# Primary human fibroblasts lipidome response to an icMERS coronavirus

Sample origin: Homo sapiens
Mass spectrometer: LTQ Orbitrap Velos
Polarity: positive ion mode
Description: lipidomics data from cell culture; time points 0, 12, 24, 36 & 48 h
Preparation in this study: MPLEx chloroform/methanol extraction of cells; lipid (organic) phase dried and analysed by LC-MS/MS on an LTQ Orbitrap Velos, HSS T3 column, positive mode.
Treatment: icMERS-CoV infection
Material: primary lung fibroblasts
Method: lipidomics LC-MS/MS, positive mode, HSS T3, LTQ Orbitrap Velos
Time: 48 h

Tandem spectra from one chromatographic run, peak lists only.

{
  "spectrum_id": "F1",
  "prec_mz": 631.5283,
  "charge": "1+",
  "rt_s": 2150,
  "mz_array": [363.2725, 364.2779, 431.3362, 432.3392, 433.3424, 475.3989, 476.4025, 477.4058, 488.4005, 517.3960, 518.4003, 519.4027, 544.4660, 545.4674, 557.4697, 558.4798, 616.5070, 631.5292],
  "intensity_array": [9, 9, 28, 70, 45, 28, 93, 37, 11, 27, 151, 136, 32, 36, 9, 11, 13, 999]
}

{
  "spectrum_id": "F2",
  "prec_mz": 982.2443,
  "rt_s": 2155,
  "mz_array": [340.1647, 608.2621, 626.3336, 964.2509],
  "intensity_array": [142, 999, 477, 46]
}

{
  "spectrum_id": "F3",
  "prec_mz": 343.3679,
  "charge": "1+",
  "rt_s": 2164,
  "mz_array": [109.0569, 189.1204, 195.0726, 217.1303, 235.0867, 240.2083, 241.1812, 243.1780, 265.2065, 267.1324, 269.0218, 285.2326, 287.0721, 301.0631, 307.1660, 312.9991, 325.3492, 326.1894],
  "intensity_array": [425, 121, 154, 145, 102, 598, 109, 476, 183, 83, 128, 160, 270, 86, 86, 124, 999, 90]
}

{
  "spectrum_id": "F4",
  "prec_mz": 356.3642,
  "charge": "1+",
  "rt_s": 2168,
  "mz_array": [147.0638, 163.2083, 189.1681, 214.9897, 247.2014, 255.2904, 268.0989, 269.0972, 287.2323, 289.3578, 297.3333, 298.3544, 299.1377, 301.2943, 312.3810, 313.3686, 322.2986, 339.4032],
  "intensity_array": [43, 47, 99, 77, 54, 58, 64, 104, 51, 50, 93, 79, 97, 150, 999, 69, 51, 480]
}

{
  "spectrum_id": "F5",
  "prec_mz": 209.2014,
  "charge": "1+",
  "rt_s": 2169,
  "mz_array": [149.1013, 151.0749, 153.1267, 165.1242, 166.0615, 167.0104, 177.1857, 186.1000, 191.1705],
  "intensity_array": [100, 195, 41, 42, 73, 150, 92, 66, 999]
}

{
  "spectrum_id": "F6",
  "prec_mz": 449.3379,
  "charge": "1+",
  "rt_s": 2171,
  "mz_array": [123.1662, 155.0462, 181.2133, 364.9443, 366.9868, 375.4252, 387.4090, 389.3179, 391.3769, 392.7074, 393.4105, 404.4382, 407.3082, 431.4216, 432.2018, 433.1448, 440.4939, 444.0502],
  "intensity_array": [157, 75, 67, 55, 56, 118, 69, 175, 64, 64, 120, 82, 52, 999, 293, 100, 70, 63]
}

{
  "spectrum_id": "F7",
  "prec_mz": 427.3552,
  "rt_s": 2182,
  "mz_array": [128.9501, 185.0786, 269.1268, 287.2602, 288.1445, 301.2569, 309.2340, 315.2704, 342.3349, 343.1817, 365.2167, 367.3951, 369.2599, 371.3810, 382.4178, 404.9767, 409.3332, 410.3145],
  "intensity_array": [181, 290, 999, 317, 68, 118, 79, 295, 119, 64, 91, 70, 144, 246, 100, 70, 658, 215]
}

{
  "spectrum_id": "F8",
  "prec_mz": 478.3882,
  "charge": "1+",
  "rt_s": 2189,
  "mz_array": [102.0964, 166.0451, 315.2612, 365.4319, 377.1992, 393.1187, 394.0476, 397.3980, 418.6866, 419.5015, 420.5099, 421.4496, 423.3441, 443.4284, 447.0335, 447.9474, 460.4126, 461.4634],
  "intensity_array": [111, 76, 110, 220, 163, 216, 154, 78, 162, 130, 128, 283, 207, 132, 112, 200, 999, 704]
}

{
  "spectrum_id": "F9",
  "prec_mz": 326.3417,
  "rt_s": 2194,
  "mz_array": [109.1485, 132.1676, 175.0846, 183.1472, 227.1399, 238.2799, 240.2925, 245.1469, 251.0342, 265.9986, 267.1775, 268.2686, 281.2016, 282.0709, 284.3397, 290.2260, 308.2793, 309.3272],
  "intensity_array": [73, 54, 64, 46, 46, 58, 153, 55, 999, 59, 95, 54, 73, 53, 246, 86, 365, 239]
}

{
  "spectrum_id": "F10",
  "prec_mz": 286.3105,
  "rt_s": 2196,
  "mz_array": [84.1076, 128.9025, 144.8521, 151.1703, 177.1649, 187.0557, 204.8475, 226.2188, 231.1219, 241.2426, 242.0951, 244.1078, 269.3102, 269.9667, 276.8401],
  "intensity_array": [54, 120, 100, 151, 354, 220, 330, 246, 66, 128, 198, 205, 999, 363, 63]
}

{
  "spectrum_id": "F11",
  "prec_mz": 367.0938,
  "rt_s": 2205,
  "mz_array": [109.1052, 111.0615, 125.0870, 137.1106, 149.0586, 151.1059, 177.1454, 191.1566, 205.2261, 240.2367, 291.3187, 293.0195, 307.2225, 308.9841, 309.8617, 311.2100, 340.1105, 349.2438],
  "intensity_array": [133, 70, 70, 99, 110, 74, 77, 150, 95, 119, 75, 67, 70, 637, 73, 120, 278, 999]
}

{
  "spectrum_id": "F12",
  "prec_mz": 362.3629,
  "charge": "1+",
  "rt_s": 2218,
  "mz_array": [107.0269, 113.0488, 128.9130, 161.1980, 203.1916, 244.1727, 262.1688, 270.2845, 279.1644, 285.3576, 295.0802, 313.3034, 319.2100, 320.3359, 326.3427, 330.2859, 345.2231, 354.2651],
  "intensity_array": [74, 67, 63, 63, 89, 71, 89, 167, 104, 89, 64, 133, 64, 83, 270, 83, 999, 153]
}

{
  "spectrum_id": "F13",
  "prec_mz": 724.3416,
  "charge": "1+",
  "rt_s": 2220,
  "mz_array": [508.1305, 549.4423, 583.6246, 599.5992, 600.6666, 623.2056, 625.6849, 637.4525, 639.2617, 661.6460, 664.4945, 665.5121, 666.4116, 687.2595, 702.5641, 705.9573, 706.9893, 707.7153],
  "intensity_array": [285, 290, 429, 999, 406, 284, 265, 323, 474, 561, 638, 373, 402, 288, 347, 488, 769, 826]
}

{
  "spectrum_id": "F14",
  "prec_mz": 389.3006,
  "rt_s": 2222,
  "mz_array": [132.0552, 205.1680, 256.0402, 275.0570, 279.1740, 305.2776, 319.3307, 329.3626, 333.2604, 349.3639, 353.2918, 354.3666, 357.3544, 367.2325, 371.2648, 372.2370, 380.3127, 387.4525],
  "intensity_array": [83, 181, 104, 89, 155, 114, 95, 193, 194, 98, 123, 463, 63, 103, 999, 521, 88, 207]
}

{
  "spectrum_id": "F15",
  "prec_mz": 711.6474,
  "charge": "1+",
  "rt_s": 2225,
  "mz_array": [249.0970, 367.2533, 368.3652, 383.2286, 389.4006, 405.3514, 555.2925, 565.7158, 587.6777, 608.3271, 626.1341, 627.1423, 649.6765, 652.4115, 653.5822, 666.4843, 693.5976, 694.6960],
  "intensity_array": [123, 237, 157, 177, 236, 148, 129, 154, 263, 182, 230, 302, 168, 999, 687, 313, 594, 170]
}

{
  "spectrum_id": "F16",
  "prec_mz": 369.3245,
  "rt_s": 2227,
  "mz_array": [243.1793, 267.2134, 281.2043, 285.2108, 309.3203, 324.7079, 327.0824, 337.3835, 351.3578, 352.3898],
  "intensity_array": [71, 57, 49, 48, 107, 44, 109, 43, 999, 164]
}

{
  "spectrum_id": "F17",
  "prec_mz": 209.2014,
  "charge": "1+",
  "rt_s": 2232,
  "mz_array": [59.0550, 105.0586, 135.1346, 139.0955, 147.1877, 149.0809, 150.0984, 151.0159, 163.0735, 167.1375, 168.1576, 177.1031, 180.9649, 182.1689, 191.1157, 192.0954],
  "intensity_array": [48, 57, 102, 109, 67, 352, 114, 95, 254, 76, 85, 60, 126, 454, 999, 141]
}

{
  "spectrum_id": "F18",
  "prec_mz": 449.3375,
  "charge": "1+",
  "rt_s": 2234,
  "mz_array": [128.9065, 211.1964, 225.1341, 311.2557, 338.3277, 367.3833, 371.2941, 387.4547, 389.3858, 391.2487, 392.3624, 393.2366, 403.4624, 408.4069, 430.2047, 431.4741, 432.3729, 433.2082],
  "intensity_array": [76, 47, 62, 47, 47, 61, 48, 47, 703, 156, 47, 113, 88, 61, 93, 999, 195, 73]
}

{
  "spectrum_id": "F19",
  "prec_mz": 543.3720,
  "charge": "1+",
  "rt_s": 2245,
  "mz_array": [315.2107, 378.0132, 401.3736, 403.2029, 413.4552, 458.2365, 467.4739, 468.4506, 480.3837, 483.2935, 484.2515, 485.4337, 496.4359, 498.7814, 507.4050, 508.4455, 525.4504, 526.3785],
  "intensity_array": [91, 74, 105, 72, 85, 106, 71, 175, 234, 227, 135, 194, 193, 98, 113, 435, 681, 999]
}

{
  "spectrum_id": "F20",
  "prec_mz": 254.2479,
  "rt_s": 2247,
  "mz_array": [100.1160, 100.9380, 107.0860, 128.9930, 137.1269, 139.9088, 151.1145, 179.1577, 181.1960, 192.2465, 194.0386, 195.1405, 196.2047, 208.1908, 212.0419, 219.2494, 236.2360, 237.1984],
  "intensity_array": [440, 128, 307, 348, 142, 182, 165, 190, 183, 500, 345, 999, 322, 269, 327, 485, 983, 954]
}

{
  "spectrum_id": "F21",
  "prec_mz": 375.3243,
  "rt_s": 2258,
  "mz_array": [137.0307, 151.0898, 229.0721, 235.2542, 244.1816, 247.0767, 270.1196, 279.3046, 287.1609, 290.9823, 301.2606, 302.1913, 303.2949, 316.9214, 330.2440, 331.0313, 357.2986, 358.1655],
  "intensity_array": [92, 174, 96, 101, 94, 96, 244, 105, 100, 119, 114, 100, 161, 319, 203, 199, 999, 370]
}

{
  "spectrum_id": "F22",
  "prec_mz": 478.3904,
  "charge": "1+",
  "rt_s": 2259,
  "mz_array": [195.1145, 241.1261, 297.1761, 300.3200, 347.3455, 349.0540, 393.4592, 402.2568, 403.3831, 405.3483, 418.4093, 419.3085, 420.4128, 423.3286, 433.3902, 451.3587, 460.4767, 461.4577],
  "intensity_array": [117, 155, 320, 999, 459, 468, 116, 100, 140, 375, 198, 121, 179, 95, 270, 139, 820, 282]
}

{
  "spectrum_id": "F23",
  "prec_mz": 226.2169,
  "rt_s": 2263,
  "mz_array": [86.0576, 94.9782, 108.0420, 124.0810, 125.9977, 152.1320, 154.8726, 155.9827, 166.1099, 167.1046, 168.1498, 180.1904, 182.9832, 190.1652, 193.1681, 198.1444, 208.2402, 209.2254],
  "intensity_array": [425, 48, 74, 110, 50, 52, 125, 48, 627, 338, 96, 69, 128, 98, 93, 96, 999, 67]
}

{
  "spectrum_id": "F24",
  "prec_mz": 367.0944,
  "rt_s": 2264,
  "mz_array": [94.9929, 97.1304, 109.0968, 123.0963, 177.1245, 191.1778, 225.1874, 233.2734, 270.3066, 282.3299, 283.2975, 307.1328, 309.0940, 311.2597, 331.3878, 339.4054, 340.1922, 349.3683],
  "intensity_array": [109, 108, 81, 243, 85, 176, 87, 78, 399, 87, 89, 99, 999, 256, 392, 109, 425, 990]
}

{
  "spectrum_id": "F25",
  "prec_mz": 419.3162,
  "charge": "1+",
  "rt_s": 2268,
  "mz_array": [71.0245, 85.1172, 113.0800, 127.0088, 148.9848, 167.0394, 261.2175, 275.0672, 279.3059, 289.0262, 293.1834, 331.1872, 362.3808, 363.2929, 375.8072, 383.4223, 401.3818, 402.4153],
  "intensity_array": [140, 173, 103, 975, 72, 97, 87, 999, 267, 154, 975, 71, 108, 547, 87, 130, 676, 138]
}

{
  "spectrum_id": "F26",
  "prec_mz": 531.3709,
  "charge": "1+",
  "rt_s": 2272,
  "mz_array": [257.2084, 277.3268, 291.2720, 300.2811, 319.9313, 387.1263, 389.3416, 439.7870, 445.9774, 447.2109, 459.4795, 461.4475, 471.4143, 496.3663, 498.7104, 512.6990, 513.4814, 514.3226],
  "intensity_array": [170, 182, 175, 156, 140, 132, 136, 154, 309, 183, 141, 239, 340, 188, 118, 138, 999, 256]
}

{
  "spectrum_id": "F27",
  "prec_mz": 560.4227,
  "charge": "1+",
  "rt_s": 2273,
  "mz_array": [222.2067, 309.0401, 385.2625, 442.4170, 443.7612, 473.3914, 475.5250, 498.4064, 500.4483, 501.3928, 502.4836, 503.3630, 515.4449, 517.0034, 519.3372, 541.6656, 542.5715, 543.5773],
  "intensity_array": [183, 129, 109, 111, 131, 757, 204, 144, 242, 219, 199, 111, 604, 309, 442, 286, 999, 679]
}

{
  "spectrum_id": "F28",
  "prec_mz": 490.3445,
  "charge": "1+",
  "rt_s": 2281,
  "mz_array": [136.9675, 332.3360, 385.2725, 402.0783, 405.0427, 416.4717, 432.4146, 445.3600, 446.2043, 448.4435, 449.5262, 451.2755, 455.2458, 458.4392, 472.5002, 473.4933, 481.2197, 482.0934],
  "intensity_array": [91, 128, 89, 140, 132, 106, 160, 97, 150, 135, 151, 160, 229, 78, 999, 796, 161, 123]
}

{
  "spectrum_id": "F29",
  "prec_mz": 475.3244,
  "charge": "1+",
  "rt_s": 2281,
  "mz_array": [306.1333, 307.1357, 361.1923, 362.1962, 363.1990, 418.2589, 419.2619, 475.3226],
  "intensity_array": [73, 60, 107, 696, 999, 157, 554, 83]
}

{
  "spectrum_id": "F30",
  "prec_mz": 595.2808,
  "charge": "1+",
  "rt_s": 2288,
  "mz_array": [239.2194, 322.0116, 578.1341],
  "intensity_array": [239, 310, 999]
}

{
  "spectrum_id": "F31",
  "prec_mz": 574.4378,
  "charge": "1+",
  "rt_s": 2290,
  "mz_array": [301.2954, 427.7682, 449.4148, 473.4673, 475.5140, 489.1267, 511.7350, 515.2432, 516.4921, 518.2501, 524.8635, 529.5604, 531.1777, 539.2250, 555.9703, 556.7040, 557.5339, 562.4288],
  "intensity_array": [463, 87, 84, 612, 71, 251, 131, 157, 409, 160, 81, 320, 144, 99, 392, 498, 999, 82]
}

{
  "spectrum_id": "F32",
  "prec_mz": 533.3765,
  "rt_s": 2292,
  "mz_array": [171.1534, 251.7265, 392.3838, 397.4268, 406.3862, 431.4868, 447.6804, 448.3520, 461.5600, 474.3690, 477.4480, 489.2444, 497.9452, 507.0365, 515.4432, 516.5089, 524.2997, 525.1945],
  "intensity_array": [87, 111, 79, 95, 94, 100, 78, 93, 90, 458, 98, 186, 82, 145, 999, 194, 116, 303]
}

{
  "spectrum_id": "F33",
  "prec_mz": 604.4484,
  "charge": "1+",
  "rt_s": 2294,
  "mz_array": [132.0824, 229.1459, 247.2812, 427.8441, 473.3618, 492.2904, 517.5428, 520.0978, 530.5365, 541.5411, 544.3672, 546.6294, 547.3932, 559.6115, 568.7081, 586.4957, 587.4890, 597.0078],
  "intensity_array": [999, 61, 90, 75, 104, 150, 87, 87, 81, 102, 96, 270, 133, 63, 117, 468, 308, 91]
}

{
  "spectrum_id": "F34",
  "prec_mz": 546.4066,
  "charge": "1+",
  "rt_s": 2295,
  "mz_array": [301.2617, 403.1385, 416.2910, 420.3189, 459.2679, 461.3998, 473.4303, 484.1788, 486.0189, 487.4153, 488.4361, 490.5815, 511.2254, 528.5676, 529.5342, 538.6610],
  "intensity_array": [42, 54, 48, 45, 52, 136, 510, 60, 56, 54, 76, 43, 127, 515, 999, 55]
}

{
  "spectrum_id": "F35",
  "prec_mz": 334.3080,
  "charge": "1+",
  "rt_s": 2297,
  "mz_array": [95.0712, 124.1438, 138.0769, 152.1970, 194.2049, 207.2372, 236.2120, 249.2090, 250.0451, 252.2440, 256.2115, 262.1978, 273.2597, 274.1937, 288.3037, 290.2845, 309.0442, 317.2729],
  "intensity_array": [126, 205, 171, 235, 144, 102, 490, 402, 999, 98, 118, 154, 390, 150, 143, 322, 107, 489]
}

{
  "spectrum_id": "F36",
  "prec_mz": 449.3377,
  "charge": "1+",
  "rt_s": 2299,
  "mz_array": [123.0893, 151.0561, 203.1695, 205.1671, 230.1069, 345.1013, 364.0316, 365.1176, 377.3423, 389.1952, 390.1821, 391.4135, 393.3822, 403.2556, 405.3284, 425.9426, 431.3998, 432.4542],
  "intensity_array": [54, 59, 63, 61, 51, 45, 58, 82, 45, 136, 54, 135, 106, 162, 59, 54, 999, 114]
}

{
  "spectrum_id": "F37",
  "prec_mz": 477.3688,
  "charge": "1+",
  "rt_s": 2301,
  "mz_array": [209.2014, 249.1460, 267.2907, 317.2611, 323.0941, 351.1844, 388.4113, 393.1887, 403.8334, 414.4300, 419.4702, 420.2256, 421.4329, 431.5308, 435.3430, 436.6938, 459.4976, 460.3988],
  "intensity_array": [105, 45, 49, 54, 44, 70, 48, 120, 61, 47, 104, 85, 117, 120, 80, 76, 999, 414]
}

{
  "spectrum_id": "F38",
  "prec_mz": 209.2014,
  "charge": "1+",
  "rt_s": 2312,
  "mz_array": [54.9713, 95.0937, 119.0870, 121.1588, 122.9456, 134.9964, 147.1007, 149.1113, 149.9898, 151.0445, 163.1355, 165.1699, 168.0293, 175.1803, 181.2284, 192.0963, 193.1847],
  "intensity_array": [62, 97, 63, 183, 192, 424, 141, 999, 87, 203, 101, 203, 116, 210, 155, 409, 219]
}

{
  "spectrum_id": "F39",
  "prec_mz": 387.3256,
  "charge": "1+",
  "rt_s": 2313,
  "mz_array": [173.0966, 201.1243, 213.2536, 219.1046, 245.2372, 302.1675, 303.2542, 317.3243, 329.2146, 369.3079, 370.3393],
  "intensity_array": [131, 999, 55, 88, 49, 42, 43, 48, 55, 342, 59]
}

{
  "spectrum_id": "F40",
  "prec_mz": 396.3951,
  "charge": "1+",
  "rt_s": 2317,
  "mz_array": [109.1211, 125.0251, 137.0364, 163.9714, 264.2702, 308.7487, 312.1454, 314.9307, 323.6512, 337.2658, 339.1461, 350.3271, 360.3971, 361.3040, 368.4389, 378.3363, 379.3074, 381.3358],
  "intensity_array": [49, 63, 47, 70, 63, 87, 62, 58, 76, 75, 75, 125, 97, 48, 156, 999, 327, 83]
}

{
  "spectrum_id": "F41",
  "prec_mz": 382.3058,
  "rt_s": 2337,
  "mz_array": [97.0804, 221.1101, 249.2977, 254.2226, 296.3387, 296.9848, 321.2621, 322.3650, 323.1339, 324.3872, 338.4203, 340.1445, 341.0418, 365.3598],
  "intensity_array": [276, 380, 437, 432, 246, 351, 491, 720, 588, 999, 390, 250, 236, 768]
}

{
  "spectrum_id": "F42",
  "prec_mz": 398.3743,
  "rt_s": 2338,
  "mz_array": [128.0366, 199.1274, 233.2149, 255.2323, 281.1898, 299.1833, 311.2263, 313.1275, 333.6644, 335.3689, 338.2275, 339.3863, 341.3539, 342.3398, 357.2812, 367.2526, 380.3500, 381.4365],
  "intensity_array": [172, 69, 57, 67, 85, 744, 50, 56, 53, 47, 625, 77, 58, 45, 49, 50, 999, 523]
}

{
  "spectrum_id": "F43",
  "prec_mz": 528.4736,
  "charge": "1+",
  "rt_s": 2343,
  "mz_array": [265.2881, 311.2471, 339.1789, 377.1974, 400.4344, 424.3561, 443.4566, 444.4022, 447.3981, 465.5065, 481.2454, 482.5362, 483.5872, 486.4138, 493.5178, 510.5030, 511.5313, 519.4787],
  "intensity_array": [147, 144, 131, 100, 123, 104, 287, 120, 108, 192, 100, 158, 143, 185, 330, 999, 764, 184]
}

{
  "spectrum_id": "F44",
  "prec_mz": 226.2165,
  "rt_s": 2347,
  "mz_array": [86.0513, 100.0834, 137.1146, 155.1746, 166.1317, 167.1332, 184.0641, 191.2032, 208.1492, 209.1368],
  "intensity_array": [228, 94, 74, 40, 213, 342, 72, 393, 441, 999]
}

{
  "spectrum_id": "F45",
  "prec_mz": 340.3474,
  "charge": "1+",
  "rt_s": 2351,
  "mz_array": [284.3082, 303.3139, 304.3306, 305.3431, 322.3602, 323.3470],
  "intensity_array": [40, 46, 84, 428, 131, 999]
}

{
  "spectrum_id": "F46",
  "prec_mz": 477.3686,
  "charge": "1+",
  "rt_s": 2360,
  "mz_array": [102.1176, 195.2252, 346.3057, 363.4500, 370.3088, 390.3605, 392.2271, 403.6843, 417.3771, 419.3509, 421.3858, 442.3848, 459.4815, 460.4713, 469.8165],
  "intensity_array": [78, 56, 41, 86, 52, 42, 86, 76, 62, 43, 84, 46, 999, 407, 40]
}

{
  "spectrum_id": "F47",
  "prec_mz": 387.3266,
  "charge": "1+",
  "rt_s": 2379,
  "mz_array": [173.0632, 201.1183, 219.1212, 255.1876, 369.4291],
  "intensity_array": [40, 999, 88, 51, 574]
}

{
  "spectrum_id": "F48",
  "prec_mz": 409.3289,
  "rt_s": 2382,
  "mz_array": [109.1084, 111.0525, 123.0583, 151.0662, 209.2504, 233.2479, 281.3194, 296.9583, 343.3691, 349.4085, 351.3209, 353.3641, 363.3048, 365.4445, 373.4337, 391.4241, 392.3994],
  "intensity_array": [56, 84, 54, 97, 53, 73, 65, 88, 61, 120, 87, 40, 62, 46, 118, 999, 95]
}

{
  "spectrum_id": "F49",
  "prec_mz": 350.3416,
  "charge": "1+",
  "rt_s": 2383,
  "mz_array": [127.0872, 140.0801, 152.0932, 195.0767, 211.1235, 234.2455, 264.9119, 266.2191, 269.3156, 292.1116, 294.3610, 306.3719, 309.2622, 314.0164, 332.2662, 333.3487, 334.2724, 341.9054],
  "intensity_array": [176, 63, 73, 75, 143, 75, 240, 306, 212, 75, 85, 119, 75, 100, 999, 651, 84, 290]
}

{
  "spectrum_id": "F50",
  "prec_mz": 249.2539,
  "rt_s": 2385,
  "mz_array": [118.0952, 132.0224, 161.1132, 175.9737, 231.2203],
  "intensity_array": [204, 999, 42, 43, 117]
}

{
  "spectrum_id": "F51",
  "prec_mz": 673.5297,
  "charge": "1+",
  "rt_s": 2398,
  "mz_array": [184.0015, 617.4817, 655.6362],
  "intensity_array": [999, 117, 127]
}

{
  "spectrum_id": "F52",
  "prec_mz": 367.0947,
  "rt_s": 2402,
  "mz_array": [111.0635, 121.0595, 123.0965, 137.1363, 141.1015, 191.2452, 199.2114, 207.2423, 251.2766, 293.2324, 297.2874, 307.3390, 309.0788, 311.3788, 331.3439, 340.0314, 349.3843, 358.8756],
  "intensity_array": [99, 75, 88, 54, 56, 66, 62, 66, 71, 59, 68, 82, 803, 169, 171, 366, 999, 71]
}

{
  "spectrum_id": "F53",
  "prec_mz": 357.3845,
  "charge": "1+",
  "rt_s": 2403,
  "mz_array": [266.9441, 297.2225, 312.3755, 339.3214, 340.2780],
  "intensity_array": [59, 42, 999, 308, 149]
}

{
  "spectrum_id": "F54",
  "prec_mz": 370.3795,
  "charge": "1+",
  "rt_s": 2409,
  "mz_array": [129.0269, 147.0676, 241.1743, 259.2050, 268.2358, 283.2673, 326.4056, 328.7272, 353.4302, 355.0182, 362.3039],
  "intensity_array": [127, 144, 139, 342, 90, 121, 560, 45, 999, 274, 44]
}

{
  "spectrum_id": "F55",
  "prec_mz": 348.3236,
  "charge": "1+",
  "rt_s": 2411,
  "mz_array": [104.9054, 111.0299, 128.9535, 147.0155, 348.3247],
  "intensity_array": [21, 29, 24, 25, 999]
}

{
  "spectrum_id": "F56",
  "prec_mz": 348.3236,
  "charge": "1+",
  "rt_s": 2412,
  "mz_array": [135.1222, 150.1032, 178.1597, 181.0764, 187.1865, 211.1542, 217.1626, 267.1694, 288.2695, 290.1983, 292.2099, 303.3303, 305.1118, 306.9104, 313.1732, 330.3237, 331.2943, 340.3302],
  "intensity_array": [86, 183, 132, 99, 109, 80, 109, 111, 181, 98, 88, 125, 171, 160, 199, 455, 999, 196]
}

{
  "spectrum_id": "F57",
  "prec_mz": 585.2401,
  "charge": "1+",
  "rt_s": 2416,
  "mz_array": [211.1089, 339.9797, 566.4645, 568.1265],
  "intensity_array": [273, 138, 44, 999]
}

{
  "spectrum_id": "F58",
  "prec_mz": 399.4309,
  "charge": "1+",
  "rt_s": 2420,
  "mz_array": [128.9624, 199.0776, 255.1445, 273.1705, 299.1259, 300.1613, 339.2371, 353.3761, 381.4258, 382.4039],
  "intensity_array": [84, 128, 520, 145, 999, 95, 68, 41, 256, 42]
}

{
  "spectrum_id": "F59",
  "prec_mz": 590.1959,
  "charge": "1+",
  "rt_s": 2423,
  "mz_array": [308.2962, 340.9786, 383.2425, 415.8309, 428.1966, 431.6653, 488.8569, 489.5949, 492.5732, 527.4753, 529.5028, 530.6186, 532.3953, 555.4694, 571.6341, 572.7710, 573.6072, 581.2112],
  "intensity_array": [86, 64, 54, 106, 72, 76, 52, 99, 68, 52, 86, 154, 62, 117, 193, 745, 999, 83]
}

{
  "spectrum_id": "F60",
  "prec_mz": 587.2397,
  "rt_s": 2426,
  "mz_array": [211.1765, 212.1624, 213.0892, 342.0931, 568.7712, 569.5947, 570.2418],
  "intensity_array": [195, 86, 57, 135, 69, 243, 999]
}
